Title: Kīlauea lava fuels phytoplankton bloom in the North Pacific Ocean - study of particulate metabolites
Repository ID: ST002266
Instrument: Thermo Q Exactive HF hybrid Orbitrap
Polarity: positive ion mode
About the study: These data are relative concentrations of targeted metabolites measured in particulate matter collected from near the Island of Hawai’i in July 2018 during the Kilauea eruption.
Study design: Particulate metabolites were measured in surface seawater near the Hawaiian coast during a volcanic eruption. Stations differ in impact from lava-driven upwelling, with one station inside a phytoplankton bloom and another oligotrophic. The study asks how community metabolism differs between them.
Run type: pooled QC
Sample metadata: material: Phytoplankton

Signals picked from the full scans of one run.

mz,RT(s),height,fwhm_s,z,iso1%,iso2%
111.0206,644,8.3e5,6,-,-,-
718.0223,644,3.5e4,21,-,-,-
156.9907,645,2.8e5,3,-,-,-
336.3109,645,4.6e4,4,-,-,-
143.5621,645,4.0e4,31,-,-,-
99.0136,645,3.6e4,2,-,-,-
131.0349,645,4.6e4,2,-,-,-
475.2974,645,4.0e4,3,-,-,-
319.2844,645,3.5e4,5,-,-,-
111.0206,645,7.8e5,2,-,-,-
188.5635,645,1.4e5,8,-,-,-
222.5796,645,4.9e4,9,-,-,-
328.8371,646,5.5e4,58,-,-,-
90.0089,646,4.7e4,10,-,-,-
200.9911,646,4.2e4,5,-,-,-
275.2583,647,5.9e4,3,-,-,-
122.5571,647,4.7e4,5,-,-,-
99.0140,647,4.7e4,5,-,-,-
103.0344,647,3.9e4,19,-,-,-
110.0281,647,3.8e4,10,-,-,-
139.0293,647,3.4e4,7,-,-,-
156.9907,647,2.7e5,3,-,-,-
168.9607,647,7.6e4,497,-,-,-
200.9898,647,4.2e4,6,-,-,-
102.0917,648,6.9e4,3,-,-,-
102.0272,648,8.4e4,5,-,-,-
139.0057,648,3.4e4,4,-,-,-
90.0088,648,3.9e4,4,-,-,-
169.0088,649,6.3e4,5,-,-,-
200.9911,649,3.8e4,6,-,-,-
111.0208,650,7.9e5,2,-,-,-
102.0916,650,5.9e4,1,-,-,-
326.2691,650,3.3e4,7,-,-,-
297.9565,651,3.5e4,65,-,-,-
112.0375,651,3.3e4,5,-,-,-
190.0583,652,3.6e4,5,-,-,-
95.0496,652,1.0e5,5,-,-,-
99.0139,652,3.7e4,6,-,-,-
188.5634,653,1.6e5,1,-,-,-
102.0917,653,7.0e4,4,-,-,-
